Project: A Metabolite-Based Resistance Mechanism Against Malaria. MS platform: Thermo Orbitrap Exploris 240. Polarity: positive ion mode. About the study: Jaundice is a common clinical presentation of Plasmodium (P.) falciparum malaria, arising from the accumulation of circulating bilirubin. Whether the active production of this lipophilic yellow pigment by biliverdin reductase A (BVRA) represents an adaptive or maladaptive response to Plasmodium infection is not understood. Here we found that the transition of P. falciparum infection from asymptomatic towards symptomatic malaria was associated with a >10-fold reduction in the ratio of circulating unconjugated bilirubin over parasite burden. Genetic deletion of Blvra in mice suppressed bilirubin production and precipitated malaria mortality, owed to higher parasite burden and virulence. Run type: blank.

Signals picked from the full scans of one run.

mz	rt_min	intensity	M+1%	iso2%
177.951	17.86	1.2e4	-	-
124.058	17.89	1.1e4	-	-
202.915	17.89	1.0e4	-	-
140.082	17.91	2.3e4	-	-
202.973	17.92	9.8e3	-	-
103.086	17.94	4.7e4	-	-
112.087	17.94	4.1e4	-	-
81.045	17.94	3.7e4	-	-
130.097	17.94	3.7e4	-	-
99.074	17.94	3.5e4	-	-
131.081	17.94	3.0e4	-	-
71.060	17.94	3.0e4	-	-
110.071	17.94	2.2e4	-	-
86.084	17.94	1.6e4	-	-
166.097	17.95	1.2e4	-	-
197.103	17.95	1.1e4	-	-
218.978	17.95	1.0e4	-	-
177.113	18.03	1.2e4	-	-
110.071	18.15	6.8e4	-	-
130.097	18.15	5.8e4	-	-
81.045	18.15	5.3e4	-	-
130.134	18.15	5.2e4	-	-
72.068	18.15	3.9e4	-	-
99.091	18.15	3.5e4	-	-
140.082	18.15	3.2e4	-	-
71.060	18.15	3.2e4	-	-
99.074	18.15	2.8e4	-	-
129.066	18.15	2.8e4	-	-
101.107	18.15	2.8e4	-	-
197.103	18.15	1.8e4	-	-
68.049	18.15	1.7e4	-	-
142.097	18.15	1.4e4	-	-
92.070	18.15	1.4e4	-	-
137.082	18.15	1.1e4	-	-
73.084	18.15	1.1e4	-	-
117.066	18.15	1.1e4	-	-
156.113	18.15	1.0e4	-	-
72.044	18.15	1.0e4	-	-
166.097	18.17	1.1e4	-	-
179.092	18.22	3.7e4	-	-
210.111	18.23	1.2e4	-	-
314.181	18.25	1.3e4	-	-
288.157	18.25	1.1e4	-	-
332.320	18.26	1.5e4	-	-
270.191	18.26	1.0e4	-	-
340.232	18.26	9.8e3	-	-
143.154	18.28	7.2e4	-	-
182.165	18.28	7.0e4	-	-
156.149	18.28	5.7e4	-	-
144.138	18.28	5.4e4	-	-
75.093	18.28	5.3e4	-	-
328.232	18.28	5.2e4	-	-
117.138	18.28	4.4e4	-	-
466.410	18.28	3.2e4	-	-
436.399	18.28	3.1e4	-	-
145.170	18.28	3.0e4	-	-
98.096	18.28	2.7e4	-	-
158.165	18.28	2.6e4	-	-
736.542	18.28	2.4e4	-	-
96.081	18.28	2.2e4	-	-
480.425	18.28	2.0e4	-	-
480.352	18.28	1.7e4	-	-
185.184	18.28	1.6e4	-	-
326.217	18.28	1.3e4	-	-
286.201	18.28	1.2e4	-	-
314.196	18.28	1.2e4	-	-
324.201	18.28	1.0e4	-	-
356.264	18.28	9.6e3	-	-
89.107	18.29	5.0e4	-	-
296.243	18.29	3.4e4	-	-
354.284	18.29	2.9e4	-	-
302.232	18.29	1.4e4	-	-
403.352	18.29	1.3e4	-	-
389.300	18.29	1.3e4	-	-
541.449	18.29	1.1e4	-	-
300.180	18.29	1.1e4	-	-
263.081	18.31	1.3e4	-	-
210.112	18.31	1.2e4	-	-
195.185	18.31	1.1e4	-	-
280.096	18.31	1.0e4	-	-
686.200	18.32	9.9e3	-	-
124.087	18.34	5.2e4	-	-
557.444	18.34	1.1e4	-	-
297.290	18.34	1.0e4	-	-
182.985	18.43	4.0e4	-	-
329.005	18.43	1.1e4	-	-
454.373	18.45	1.0e4	-	-
422.347	18.45	9.7e3	-	-
417.376	18.45	9.6e3	-	-
378.248	18.46	1.3e4	-	-
131.081	18.48	4.8e4	-	-
179.092	18.51	1.9e4	-	-
342.300	18.58	1.1e4	-	-
370.295	18.58	1.1e4	-	-
300.180	18.60	1.2e4	-	-
81.045	18.62	2.9e4	-	-
360.274	18.62	1.2e4	-	-
328.212	18.62	1.0e4	-	-
229.191	18.62	9.9e3	-	-
524.360	18.63	1.4e4	-	-
109.076	18.63	1.2e4	-	-
348.201	18.63	1.1e4	-	-
402.248	18.66	1.0e4	-	-
332.320	18.68	1.5e4	-	-
344.206	18.68	1.1e4	-	-
358.258	18.69	1.0e4	-	-
131.081	18.71	6.3e4	-	-
126.102	18.71	4.2e4	-	-
103.086	18.71	3.9e4	-	-
86.079	18.71	3.2e4	-	-
86.084	18.71	2.0e4	-	-
312.253	18.74	1.1e4	-	-
296.170	18.74	9.8e3	-	-
432.295	18.75	1.3e4	-	-
288.217	18.77	1.2e4	-	-
230.175	18.77	1.1e4	-	-
81.045	18.82	7.1e4	-	-
103.086	18.82	7.1e4	-	-
113.071	18.82	4.3e4	-	-
156.076	18.82	2.7e4	-	-
72.044	18.82	1.3e4	-	-
227.128	18.82	1.1e4	-	-
179.092	18.82	1.1e4	-	-
358.207	18.82	1.0e4	-	-
198.185	18.82	9.9e3	-	-
396.331	18.83	1.0e4	-	-
446.274	18.83	9.8e3	-	-
231.170	18.85	1.0e4	-	-
374.290	18.86	1.3e4	-	-
294.191	18.86	1.2e4	-	-
541.450	18.86	1.1e4	-	-
242.175	18.86	9.7e3	-	-
314.196	18.88	1.1e4	-	-
546.373	18.89	1.1e4	-	-
77.042	18.89	9.8e3	-	-
173.107	18.91	1.0e4	-	-
332.317	18.92	1.7e4	-	-
382.243	18.92	1.2e4	-	-
422.347	18.92	1.2e4	-	-
326.217	18.92	1.0e4	-	-
282.191	18.94	1.3e4	-	-
378.248	18.94	1.1e4	-	-
258.170	18.94	1.1e4	-	-
210.110	18.95	9.7e3	-	-
142.991	18.97	9.8e3	-	-
137.046	18.97	9.7e3	-	-
353.236	18.99	9.8e3	-	-
268.227	19.00	1.0e4	-	-
402.321	19.00	9.9e3	-	-
378.321	19.00	9.6e3	-	-
332.342	19.02	1.2e4	-	-
452.358	19.02	1.1e4	-	-
210.111	19.02	1.0e4	-	-
163.133	19.02	9.9e3	-	-
131.081	19.03	6.7e4	-	-
153.138	19.03	1.4e4	-	-
368.227	19.03	1.1e4	-	-
298.222	19.03	1.0e4	-	-
374.217	19.03	9.9e3	-	-
288.157	19.05	1.4e4	-	-
329.005	19.05	1.0e4	-	-
358.222	19.06	1.2e4	-	-
332.318	19.08	1.7e4	-	-
480.334	19.08	1.4e4	-	-
340.232	19.08	1.1e4	-	-
372.259	19.11	1.0e4	-	-
199.119	19.11	1.0e4	-	-
121.087	19.12	1.1e4	-	-
398.274	19.12	9.8e3	-	-
342.300	19.14	1.2e4	-	-
324.201	19.14	1.1e4	-	-
350.253	19.14	9.8e3	-	-
196.133	19.19	1.1e4	-	-
408.331	19.20	1.2e4	-	-
158.117	19.20	1.1e4	-	-
296.170	19.22	9.7e3	-	-
103.086	19.23	4.6e4	-	-
126.102	19.23	4.5e4	-	-
68.049	19.23	1.6e4	-	-
119.081	19.23	1.2e4	-	-
187.225	19.23	9.9e3	-	-
358.258	19.23	9.7e3	-	-
242.175	19.23	9.7e3	-	-
372.274	19.25	1.2e4	-	-
156.076	19.26	3.4e4	-	-
112.087	19.26	2.4e4	-	-
153.113	19.26	1.9e4	-	-
410.347	19.26	1.0e4	-	-
181.170	19.26	1.0e4	-	-
370.295	19.26	9.9e3	-	-
368.227	19.26	9.8e3	-	-
388.233	19.28	1.4e4	-	-
88.112	19.28	1.3e4	-	-
227.127	19.28	1.2e4	-	-
113.071	19.29	4.5e4	-	-
71.060	19.29	1.7e4	-	-
832.239	19.31	1.3e4	62	-
179.092	19.33	2.9e4	-	-
166.097	19.33	1.1e4	-	-
286.201	19.33	9.7e3	-	-
